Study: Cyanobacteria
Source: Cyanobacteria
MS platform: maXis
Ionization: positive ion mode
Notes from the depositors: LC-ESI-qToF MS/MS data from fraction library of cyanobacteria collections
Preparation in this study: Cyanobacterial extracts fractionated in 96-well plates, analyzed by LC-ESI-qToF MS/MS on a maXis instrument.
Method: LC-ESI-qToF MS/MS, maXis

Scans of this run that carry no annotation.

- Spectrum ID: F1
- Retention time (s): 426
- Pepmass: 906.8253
226.9505, 100
362.9238, 34
441.2916, 32
702.8571, 30
566.8982, 27
634.8698, 26
770.8409, 24
294.9360, 14
494.5630, 12
430.9133, 11
314.2017, 10
903.9233, 10
508.5382, 9
352.9008, 9
437.8137, 9
398.4021, 8
402.3726, 8
886.8313, 8
488.8565, 8
522.7404, 8
556.4724, 8
756.2858, 8

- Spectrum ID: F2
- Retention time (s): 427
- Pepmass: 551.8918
508.5391, 100
226.9496, 79
537.3895, 67
528.3387, 62
313.1407, 61
311.2994, 58
357.2700, 55
543.8739, 55
250.2143, 53
442.2810, 50
549.4470, 50
532.6799, 49
548.4730, 49
142.9425, 48
543.3746, 48
548.8435, 47
550.3906, 47
250.8853, 46
158.9633, 45
345.0041, 45
509.0524, 44
519.3414, 44

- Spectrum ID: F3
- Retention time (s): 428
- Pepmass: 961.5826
961.5837, 100
226.9531, 22
659.3613, 11
706.3419, 8
566.8874, 7
660.3533, 7
431.9451, 6
467.2867, 5
375.2856, 5
216.9227, 5
174.0633, 5
474.9328, 5
705.3291, 5
294.9407, 4
458.4659, 4
488.8723, 4
801.5356, 4
892.1680, 4
537.3389, 4
330.2489, 4
799.5352, 4
800.4985, 4

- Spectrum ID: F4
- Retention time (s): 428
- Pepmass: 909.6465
909.6465, 100
226.9519, 73
362.9245, 27
498.8938, 17
702.8622, 17
158.9659, 17
770.8546, 16
494.5881, 15
634.8727, 12
495.5659, 11
275.2014, 10
294.9324, 10
441.2813, 10
590.3497, 10
363.9523, 9
805.7553, 9
243.9369, 9
567.9019, 9
597.8252, 9
715.7661, 9
173.0983, 8
242.9234, 8

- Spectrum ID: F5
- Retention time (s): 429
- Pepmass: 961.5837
961.5835, 100
659.3575, 18
705.3381, 11
566.8929, 11
706.3469, 9
497.3055, 9
660.3661, 7
894.6439, 7
347.0817, 6
891.7649, 6
799.5114, 6
484.3747, 6
190.0926, 5
454.4991, 5
226.9496, 5
362.9229, 5
803.7802, 5
309.2896, 5
158.9638, 5
365.1002, 5
242.9269, 5
309.2056, 5

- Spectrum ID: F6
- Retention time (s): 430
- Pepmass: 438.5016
438.5020, 100
242.2883, 9
436.4027, 9
252.7681, 8
324.7925, 8
353.6720, 8
399.2254, 8
301.1740, 8
357.1351, 8
239.1263, 7
254.8831, 7
284.2926, 7
371.1596, 7
436.4738, 6
315.1586, 6

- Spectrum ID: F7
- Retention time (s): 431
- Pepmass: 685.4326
685.4366, 100
683.4921, 15
133.0892, 14
379.1367, 12
226.9489, 12
305.1806, 12
230.9194, 11
599.3755, 11
215.0981, 11
408.2181, 10
482.7649, 10
580.4174, 10
608.8705, 10
315.2126, 10
599.8872, 9
362.9363, 9
555.3762, 9
339.1854, 9
400.9100, 9
291.1733, 9
637.3461, 9
457.2834, 8

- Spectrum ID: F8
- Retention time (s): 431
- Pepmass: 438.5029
438.5039, 100
371.1618, 11
322.3407, 10
436.3048, 9
304.9789, 9
436.4919, 9
321.8657, 7
401.2608, 7
435.9390, 7
279.2018, 7
214.2524, 7
361.3267, 7
390.3208, 7
417.2689, 6
208.9515, 6

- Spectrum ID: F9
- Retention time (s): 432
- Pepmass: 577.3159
577.3170, 100
535.2690, 29
536.2715, 9
507.2753, 4
435.2513, 4
447.2161, 3
461.2303, 2
537.2747, 2
508.2786, 2
226.9482, 2
158.9636, 1
575.4120, 1
448.2162, 1
462.2402, 1
463.2884, 1
521.2466, 1
434.2501, 1
534.2598, 1
509.2810, 1
517.2631, 1
506.2304, 1
433.1998, 1

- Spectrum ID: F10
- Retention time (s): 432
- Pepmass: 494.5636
494.5635, 100
226.9525, 7
270.3155, 4
492.5193, 3
290.9046, 3
307.8073, 3
362.9228, 3
311.7271, 3
268.3022, 2
492.2163, 2
453.7909, 2
242.2883, 2
158.9624, 2
271.3166, 2
433.8216, 2
451.3182, 2
492.5502, 2

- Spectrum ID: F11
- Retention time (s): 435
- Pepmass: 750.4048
709.3792, 100
710.3826, 45
711.3794, 42
712.3806, 18
750.4065, 4
713.3862, 4

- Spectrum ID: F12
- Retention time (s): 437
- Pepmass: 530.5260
530.5240, 100
226.9499, 21
527.6548, 10
341.0245, 9
521.8593, 9
316.2312, 8
498.3031, 8
192.1153, 7
219.0775, 7
255.3001, 7
362.9173, 7
461.3743, 6
158.9658, 6
184.8880, 6
232.1278, 6
272.1699, 6
526.8276, 6
135.0527, 6
466.5315, 6
469.0497, 6
90.9774, 6
474.2278, 6

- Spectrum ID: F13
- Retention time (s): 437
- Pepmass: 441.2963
441.2982, 100
438.5034, 95
439.5053, 66
226.9505, 16
306.8901, 15
438.7870, 14
315.1661, 11
371.1620, 9
260.8873, 9
406.2159, 9
242.9367, 8
313.2265, 8
229.0361, 8
243.9429, 8
399.1906, 8
155.0685, 7
268.2082, 7
238.9023, 7
214.2588, 7
438.3403, 7
215.1011, 7
262.9119, 7

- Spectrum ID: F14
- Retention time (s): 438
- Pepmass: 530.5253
530.5273, 100
226.9510, 31
528.4976, 9
528.5450, 8
497.8201, 8
249.1466, 7
395.2249, 7
509.6530, 7
489.3173, 6
158.9650, 6
252.8705, 6
190.9011, 6
521.8931, 6
527.8389, 6
137.0937, 6
253.2917, 5
306.1767, 5
315.1993, 5
515.5244, 5
299.1237, 5
329.2028, 5
396.9083, 5

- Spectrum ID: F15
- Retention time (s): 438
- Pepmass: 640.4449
640.4451, 100
226.9499, 46
606.4020, 46
605.8459, 36
606.3555, 34
173.1491, 33
513.3936, 33
361.1651, 31
548.8633, 30
239.1336, 30
434.9394, 30
566.8830, 29
188.1038, 29
606.8212, 27
310.1842, 27
638.3583, 27
314.1860, 26
352.8058, 26
575.5099, 26
232.9235, 26
158.9617, 25
306.8701, 25

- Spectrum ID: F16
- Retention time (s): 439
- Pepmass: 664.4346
664.4385, 100
226.9500, 31
362.9267, 30
661.4671, 19
598.3952, 14
430.9101, 12
662.4584, 12
634.8726, 11
498.8986, 10
510.5681, 10
524.8184, 10
662.7137, 9
354.9720, 9
364.2146, 9
338.2142, 8
632.4055, 8
633.8377, 8
617.4299, 8
661.5735, 8
317.1726, 8
629.3882, 8
256.9494, 7

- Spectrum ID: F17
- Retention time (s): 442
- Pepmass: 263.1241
263.1252, 100
261.1312, 29
190.9992, 8
252.8557, 6
115.8829, 6
190.9717, 6
118.9669, 6
235.1207, 5
232.2729, 5

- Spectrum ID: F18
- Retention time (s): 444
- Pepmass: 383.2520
342.2204, 100
344.2196, 37
343.2208, 24
315.2079, 23
217.0985, 17
383.2516, 14
245.1312, 11
203.0865, 10
220.0827, 8
317.2182, 7
173.1273, 7
231.2124, 7
252.1831, 7
275.1588, 7
130.9713, 7
381.2303, 7
252.8694, 6
343.2657, 6
367.2672, 6
166.9380, 6
246.1311, 6
251.1474, 6

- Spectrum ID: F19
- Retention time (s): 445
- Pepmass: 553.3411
497.2793, 100
498.2819, 41
441.2154, 13
499.2858, 7
442.2206, 5
553.3430, 4
538.3077, 4
551.6223, 3
539.3174, 2

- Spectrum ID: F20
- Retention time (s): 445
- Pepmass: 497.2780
494.5662, 100
495.5681, 57
226.9518, 39
497.2803, 16
495.3423, 6
466.3207, 4
492.5617, 4
328.8951, 4
467.2882, 3
254.2903, 3
227.0764, 3
230.1368, 3
67.0338, 3
207.0227, 3
242.2794, 3
159.8887, 3
322.2872, 3
222.9743, 2
243.2935, 2
364.9602, 2
158.9633, 2
271.3168, 2

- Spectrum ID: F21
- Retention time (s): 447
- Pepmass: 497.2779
494.5647, 100
495.5690, 64
226.9512, 34
497.2747, 14
158.9638, 14
362.9204, 14
294.9364, 11
495.3343, 8
495.3803, 8
71.9202, 6
465.7527, 5
224.8799, 5
466.3216, 5
242.2826, 4
122.1003, 4
203.1205, 4
366.9050, 4
243.2931, 4
441.3447, 4
466.8271, 4
195.0918, 3
214.1414, 3

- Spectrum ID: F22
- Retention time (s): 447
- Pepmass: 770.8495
226.9503, 100
362.9212, 37
430.9159, 32
498.8957, 31
566.8933, 23
158.9620, 21
474.0728, 14
634.8851, 14
473.0772, 13
767.5262, 10
278.1913, 10
345.1662, 9
227.9543, 9
542.8531, 8
247.1296, 8
753.2634, 8
289.0913, 8
636.7975, 8
766.4964, 8
238.1087, 8
429.9295, 8
218.9209, 8

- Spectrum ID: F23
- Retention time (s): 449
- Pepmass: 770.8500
226.9522, 100
498.9001, 47
430.9103, 44
634.8712, 38
362.9267, 37
566.8901, 36
158.9638, 24
702.8654, 19
345.1687, 12
499.8985, 11
294.9388, 11
431.9182, 11
473.0830, 10
417.0172, 9
302.9808, 8
500.8885, 8
635.8635, 8
397.2371, 8
90.9775, 8
650.3109, 8
311.2224, 8
347.2091, 7

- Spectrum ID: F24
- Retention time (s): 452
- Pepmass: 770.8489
226.9510, 100
430.9129, 47
498.9006, 40
158.9643, 31
566.8948, 23
362.9218, 19
634.8711, 19
720.3071, 11
473.0708, 11
277.1472, 9
161.0163, 8
667.3208, 8
567.0363, 8
611.1615, 8
318.8592, 7
540.3900, 7
414.3794, 7
768.0581, 7
363.9344, 7
378.9392, 7
768.5215, 7
364.9374, 7

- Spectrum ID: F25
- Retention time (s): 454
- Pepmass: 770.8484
226.9523, 100
634.8765, 44
362.9266, 40
498.9011, 40
430.9129, 38
158.9648, 22
566.8926, 21
702.8508, 13
227.9487, 11
216.9265, 10
566.9540, 10
499.9003, 10
470.3438, 10
567.8851, 10
569.3944, 9
681.8258, 9
524.7513, 9
280.1473, 9
770.8450, 8
310.3027, 8
474.7395, 8
768.5009, 8

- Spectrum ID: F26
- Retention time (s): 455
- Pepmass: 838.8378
226.9520, 100
566.8862, 75
702.8624, 43
430.9108, 34
634.8688, 24
498.8951, 23
158.9675, 19
770.8673, 16
362.9281, 15
635.8708, 12
294.9413, 12
798.2977, 12
568.8891, 9
243.9580, 9
567.8934, 9
321.1409, 8
708.5283, 8
604.9523, 8
255.0294, 8
369.2268, 8
499.9609, 8
306.8968, 7

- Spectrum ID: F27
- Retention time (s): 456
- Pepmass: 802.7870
226.9498, 100
362.9219, 17
158.9640, 15
430.9109, 14
498.8911, 13
242.9252, 12
566.8883, 11
799.6838, 10
200.9565, 10
705.2739, 10
735.3186, 10
160.9674, 9
207.1341, 9
464.8986, 9
685.2953, 9
189.0514, 9
568.8948, 9
690.3532, 9
361.2847, 8
634.8789, 8
702.9014, 8
799.5206, 8

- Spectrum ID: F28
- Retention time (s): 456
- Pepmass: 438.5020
438.5020, 100
436.3439, 3
371.1625, 2
162.8491, 1
436.2215, 1
424.8199, 1
372.1784, 1
301.1752, 1
373.1674, 1
423.9425, 1
146.1228, 1
216.1033, 1
315.1563, 1
346.9673, 1
436.3130, 1
403.9003, 1
137.1352, 1
175.9357, 1
404.3204, 1
214.2523, 1
327.2223, 1
414.1405, 1

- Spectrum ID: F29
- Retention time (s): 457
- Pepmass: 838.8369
226.9506, 100
634.8773, 30
430.9166, 29
158.9649, 25
702.8665, 22
566.8829, 19
770.8485, 18
362.9218, 18
703.8714, 13
498.9034, 11
442.2991, 10
208.1409, 10
242.9241, 10
371.1762, 10
836.5195, 10
782.4601, 9
233.8745, 9
752.5053, 9
294.9397, 9
800.2755, 9
567.8942, 9
262.9439, 8

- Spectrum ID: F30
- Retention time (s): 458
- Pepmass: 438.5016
438.5043, 100
214.2538, 2
436.9544, 1
371.2883, 1
322.8633, 1
305.1742, 1
342.3383, 1
297.1475, 1
357.7686, 1
372.1593, 1
253.8746, 1
435.3477, 1
184.8882, 1
247.0960, 1
419.2602, 1
436.1660, 1
226.9598, 1
158.9641, 1
436.4220, 1
436.4511, 1
113.1318, 1
320.8566, 1

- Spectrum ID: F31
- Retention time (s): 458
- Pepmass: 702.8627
226.9528, 100
430.9144, 81
362.9280, 24
158.9627, 21
498.9038, 18
566.8935, 16
431.9225, 13
476.6935, 11
200.9543, 11
532.8802, 10
353.1494, 10
224.9583, 9
329.2278, 9
567.2883, 9
183.0634, 9
381.2330, 8
392.2152, 8
634.8676, 8
499.9579, 8
553.3622, 8
242.9340, 8
345.1709, 8

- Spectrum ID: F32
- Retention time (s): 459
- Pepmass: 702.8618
430.9159, 100
226.9518, 95
362.9258, 47
158.9635, 27
498.9021, 17
431.9191, 15
566.8908, 13
294.9383, 12
672.4663, 11
542.7656, 10
147.1181, 10
432.9310, 10
663.7876, 10
542.8723, 9
699.7828, 9
159.9741, 9
635.8795, 9
634.8916, 9
317.1234, 9
345.2010, 9
421.8387, 9
699.4143, 9

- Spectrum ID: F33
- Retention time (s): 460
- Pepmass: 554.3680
497.2768, 100
554.3718, 64
498.2849, 34
551.6419, 11
508.5376, 11
552.6168, 11
499.2854, 10
254.2931, 10
226.9460, 9
189.0543, 9
282.3179, 9
242.0036, 9
313.2825, 9
551.8964, 8
518.3554, 8
441.2154, 8
420.8816, 8
277.1701, 7
421.8877, 7
552.3469, 7
354.8974, 7
296.3205, 7

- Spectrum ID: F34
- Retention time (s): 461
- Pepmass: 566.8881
226.9506, 100
362.9242, 46
430.9109, 35
158.9628, 24
294.9401, 13
282.3159, 10
498.9013, 10
142.1822, 9
75.9447, 8
499.3774, 7
123.0808, 7
363.9290, 7
533.8386, 7
447.3606, 7
533.3605, 7
254.2859, 7
294.3157, 7
234.1785, 7
284.2991, 6
427.8889, 6
271.1620, 6
564.3554, 6

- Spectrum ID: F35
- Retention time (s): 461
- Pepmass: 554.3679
554.3680, 100
497.2777, 83
441.2148, 36
158.9635, 15
226.9485, 13
498.2760, 12
158.9810, 10
335.2520, 9
420.9023, 9
468.2598, 9
362.9359, 9
352.8936, 9
488.3335, 9
550.3442, 9
552.6045, 9
442.2245, 8
489.4424, 8
518.3543, 8
282.3092, 8
286.2623, 8
228.2289, 8
281.0466, 8

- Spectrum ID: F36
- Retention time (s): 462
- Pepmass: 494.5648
494.5659, 100
226.9506, 10
492.5492, 5
158.9624, 3
362.9255, 3
294.9373, 2
492.5053, 1
323.1952, 1
474.0237, 1
360.3587, 1
480.8120, 1
188.1004, 1
364.4354, 1
90.9792, 1
242.2824, 1
492.3951, 1
287.2740, 1
468.2435, 1
183.2003, 1
490.8137, 1
200.0745, 1
396.3758, 1

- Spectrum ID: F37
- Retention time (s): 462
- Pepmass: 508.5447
226.9518, 100
441.3008, 75
284.2936, 74
256.2638, 71
506.5637, 64
306.8943, 63
506.3139, 62
179.1818, 56
469.3091, 55
268.2970, 53
287.3448, 50
480.9647, 50
187.1844, 46
474.2967, 44
505.3381, 44
166.0932, 42
453.7405, 42
475.3202, 42
301.2227, 40
355.2424, 40
467.3395, 40
242.9520, 39

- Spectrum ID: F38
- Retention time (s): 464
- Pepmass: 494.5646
494.5637, 100
226.9520, 10
158.9643, 3
430.9250, 2
294.9394, 2
492.5464, 2
242.2854, 2
212.2378, 1
492.1585, 1
167.1050, 1
300.9079, 1
175.9723, 1
289.9004, 1
362.9212, 1
243.3022, 1
379.9190, 1
215.0946, 1
329.1325, 1
360.9060, 1
191.9051, 1
256.2606, 1
310.8805, 1

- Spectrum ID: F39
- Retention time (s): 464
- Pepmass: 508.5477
508.5450, 100
256.2640, 16
371.1617, 15
441.3063, 11
439.1418, 10
506.5280, 10
113.1313, 9
306.8911, 8
475.8140, 8
440.9556, 8
226.9505, 7
471.0937, 7
254.2781, 7
369.4099, 7
372.1737, 7
506.4652, 7
284.2963, 6
285.3034, 6
505.2834, 6
480.9245, 6
366.3864, 6
442.2898, 6

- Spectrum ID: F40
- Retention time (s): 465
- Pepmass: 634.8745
226.9500, 100
430.9120, 75
362.9271, 52
158.9644, 50
598.3845, 26
294.9353, 26
252.8754, 21
396.2044, 18
598.8994, 17
159.9714, 15
431.9068, 14
599.4149, 13
569.3742, 13
566.8893, 13
242.9265, 12
90.9760, 10
631.1039, 10
291.1826, 10
243.9420, 10
554.8633, 10
597.3630, 10
363.9297, 10

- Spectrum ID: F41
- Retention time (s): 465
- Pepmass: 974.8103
226.9498, 100
362.9238, 52
430.9113, 26
702.8609, 22
838.8312, 20
838.8447, 18
770.8445, 15
566.8844, 13
498.9022, 13
158.9630, 12
873.3107, 9
438.5107, 9
837.6112, 9
339.1257, 8
971.5850, 8
279.1179, 8
296.9882, 8
644.0596, 8
703.8461, 8
200.9561, 8
621.1487, 8
634.8779, 8

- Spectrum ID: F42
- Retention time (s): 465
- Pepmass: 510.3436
508.5786, 100
508.5472, 85
510.3417, 27
226.9474, 14
441.2934, 9
377.9777, 8
203.0408, 8
507.5750, 7
229.1196, 6
488.5179, 6
256.2656, 6
371.1675, 6
442.3230, 6
271.3225, 6
507.8767, 6
254.2826, 6
405.9939, 6
475.3276, 6
174.9335, 6
294.9441, 6
375.0388, 6
508.4934, 6

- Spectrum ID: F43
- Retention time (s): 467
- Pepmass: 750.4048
709.3812, 100
711.3792, 52
710.3837, 51
712.3832, 20
226.9514, 7
750.4098, 6
713.3857, 6
693.3473, 3
694.3447, 3
362.9316, 2
696.3528, 2
320.8561, 2
653.3196, 2
695.3557, 2

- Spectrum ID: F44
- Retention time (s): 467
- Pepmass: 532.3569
532.3564, 100
530.5266, 50
226.9518, 47
362.9234, 21
430.9099, 14
158.9626, 13
530.3828, 12
313.1771, 10
496.8425, 10
243.9428, 10
488.9816, 10
388.8675, 9
496.3369, 8
509.3148, 8
379.7766, 8
326.8986, 8
432.9110, 8
464.1615, 8
498.9075, 7
529.5421, 7
518.4601, 7
529.4759, 7

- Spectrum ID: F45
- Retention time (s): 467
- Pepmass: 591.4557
591.4597, 100
184.8904, 15
589.3983, 14
294.9417, 12
388.8521, 12
488.8276, 11
250.8800, 9
556.9160, 9
496.3280, 8
497.2820, 8
201.0725, 8
390.2581, 7
521.4872, 7
251.9024, 7
362.9327, 7
472.8981, 7
230.9316, 7
456.8453, 7
494.5734, 7
226.9565, 7
315.2127, 7
320.8778, 7

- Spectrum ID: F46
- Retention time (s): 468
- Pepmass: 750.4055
709.3804, 100
711.3825, 42
710.3868, 41
712.3861, 20
693.3488, 10
750.4039, 8
226.9506, 7
713.3856, 4
695.3588, 4
694.3496, 3
712.4775, 3
747.8623, 3
362.9325, 3
748.8466, 3
696.3563, 3
171.0394, 2
523.2296, 2
664.9490, 2
746.8510, 2
488.9166, 2
716.4601, 2
315.0565, 2

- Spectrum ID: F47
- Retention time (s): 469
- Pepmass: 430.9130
226.9528, 100
429.3732, 19
158.9630, 13
165.0909, 12
227.9554, 6
166.0963, 5
273.1466, 4
228.9553, 4
362.9303, 4
429.3079, 3
111.0458, 3
294.9539, 2
419.2565, 2
428.3023, 2
384.1768, 2
411.4120, 2
428.2493, 2
121.1022, 2
164.0863, 2
385.2191, 2

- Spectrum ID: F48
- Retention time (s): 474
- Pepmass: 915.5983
915.6019, 100
226.9549, 14
516.3348, 10
430.9100, 8
911.6451, 8
912.6082, 7
784.8032, 7
295.9552, 7
495.5759, 7
402.2955, 6
488.8511, 6
511.2227, 6
287.1638, 6
913.5922, 6
281.2485, 6
470.3710, 6
358.1533, 5
527.2084, 5
198.9592, 5
463.3871, 5
494.5756, 5
523.0899, 5

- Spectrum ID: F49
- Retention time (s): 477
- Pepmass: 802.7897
226.9518, 100
362.9334, 23
736.5991, 18
702.8555, 16
158.9649, 15
566.8854, 15
430.9187, 14
737.6140, 14
667.4838, 13
494.5562, 12
353.1940, 11
567.9042, 11
434.9385, 10
457.2923, 10
712.7690, 10
319.2202, 9
320.8634, 9
799.7097, 9
353.1192, 9
431.9138, 9
670.8168, 9
438.5197, 9

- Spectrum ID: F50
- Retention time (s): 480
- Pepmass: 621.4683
621.4678, 100
619.5075, 20
619.4371, 16
583.4797, 11
215.0912, 10
236.1936, 10
618.9752, 10
285.0420, 9
581.4902, 9
357.7191, 9
158.9714, 9
582.4825, 9
538.5847, 9
505.7905, 8
312.3067, 8
343.8604, 8
283.3158, 8
284.8236, 8
584.8637, 8
311.2964, 8
485.9934, 8
554.3704, 8

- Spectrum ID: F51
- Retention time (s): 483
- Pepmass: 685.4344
685.4344, 100
226.9501, 19
158.9685, 18
598.9114, 14
245.1249, 13
675.8707, 12
547.2950, 12
408.2230, 11
383.2627, 11
384.2803, 11
241.0907, 11
453.5151, 11
683.0977, 11
298.9123, 11
600.8906, 10
682.7804, 10
416.2970, 10
575.4211, 10
118.9843, 9
214.1238, 9
269.2972, 9
431.3087, 9

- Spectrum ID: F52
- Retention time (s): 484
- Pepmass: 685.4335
685.4303, 100
683.4804, 23
683.7368, 16
226.9471, 15
347.2265, 12
547.2916, 11
185.1394, 11
229.0086, 11
158.9648, 11
222.0862, 11
301.1327, 10
305.1002, 10
344.2289, 10
297.2701, 10
384.2104, 9
403.0005, 9
523.4088, 9
217.1430, 9
295.1053, 9
418.8148, 9
552.0035, 9
643.3891, 9

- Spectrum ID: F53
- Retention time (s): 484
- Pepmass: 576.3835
576.3890, 100
282.3126, 16
226.9504, 15
574.4158, 13
480.5201, 12
556.3468, 11
566.8979, 10
477.9791, 9
261.0269, 9
158.9650, 9
270.9002, 9
284.2961, 9
425.1354, 9
574.4893, 9
535.2933, 8
513.4095, 8
493.5509, 8
573.5508, 8
254.2908, 8
350.3376, 8
420.8864, 8
502.3534, 8

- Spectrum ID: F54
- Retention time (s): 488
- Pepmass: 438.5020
438.5030, 100
436.4896, 4
435.3375, 3
100.0827, 2
98.1054, 2
436.2537, 2
424.4025, 2
371.1656, 2
405.7111, 2
373.1608, 1
301.2165, 1
378.0801, 1
418.4048, 1
242.2860, 1
375.1678, 1
379.1877, 1
407.3404, 1
270.3117, 1
396.3965, 1
399.2507, 1
226.9555, 1
303.2014, 1

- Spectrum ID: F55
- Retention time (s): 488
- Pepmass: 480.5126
480.5146, 100
205.0848, 27
256.2635, 19
441.2894, 8
243.2877, 7
257.2717, 6
162.9485, 5
228.2326, 4
467.2889, 4
478.3835, 4
158.9691, 4
395.7707, 4
167.1006, 4
314.1010, 4
343.0604, 3
420.8387, 3
258.2697, 3
344.9615, 3
410.4231, 3
368.3946, 3
284.2946, 3
454.8232, 3

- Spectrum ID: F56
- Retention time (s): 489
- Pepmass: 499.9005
226.9516, 100
158.9653, 26
362.9279, 24
496.5703, 18
227.9564, 12
497.8185, 11
294.9412, 11
184.8868, 11
160.9779, 10
290.1627, 10
227.2537, 9
320.8673, 9
185.8936, 9
459.1460, 8
255.1669, 8
497.3204, 7
497.5724, 7
457.1437, 7
279.2289, 7
225.7710, 7
292.1868, 7
498.3260, 6

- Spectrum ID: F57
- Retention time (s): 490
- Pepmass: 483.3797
480.5143, 100
481.5170, 83
205.0838, 83
483.3795, 55
206.0894, 10
441.2958, 9
284.2931, 8
256.2648, 7
298.3091, 7
413.1931, 5
443.3086, 5
481.2705, 5
207.0979, 5
259.2745, 5
258.2532, 5
373.1229, 4
228.2311, 4
226.9534, 4
481.6548, 4
226.2589, 4
229.2282, 4
214.2553, 4

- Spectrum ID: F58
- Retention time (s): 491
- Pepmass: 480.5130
480.5148, 100
205.0838, 28
256.2625, 13
228.2317, 12
284.2980, 7
441.2984, 6
443.4049, 6
442.3018, 6
478.5080, 5
296.3378, 5
313.3249, 5
276.9351, 5
447.0922, 4
426.4830, 4
352.8197, 4
413.2901, 4
157.9242, 4
158.9622, 4
206.0863, 4
396.4156, 4
229.2317, 4
380.3895, 4

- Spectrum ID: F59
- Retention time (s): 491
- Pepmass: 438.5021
438.5020, 100
424.1557, 4
320.8524, 4
391.2966, 3
216.2672, 3
215.1535, 3
99.1172, 3
372.4351, 3
286.3067, 3
377.3793, 3
303.8192, 3
234.9045, 3
195.1755, 3
242.2813, 2
361.0581, 2
371.1584, 2

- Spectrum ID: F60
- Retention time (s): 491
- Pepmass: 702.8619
226.9515, 100
430.9143, 73
158.9639, 41
498.8993, 28
362.9256, 22
698.9804, 17
566.8846, 16
220.1037, 11
366.9018, 11
294.9347, 11
592.2825, 10
665.4437, 10
147.1158, 9
265.9702, 9
318.8164, 9
702.8693, 9
547.3287, 9
335.1799, 8
573.1424, 8
431.9178, 8
434.4941, 8
669.9813, 8
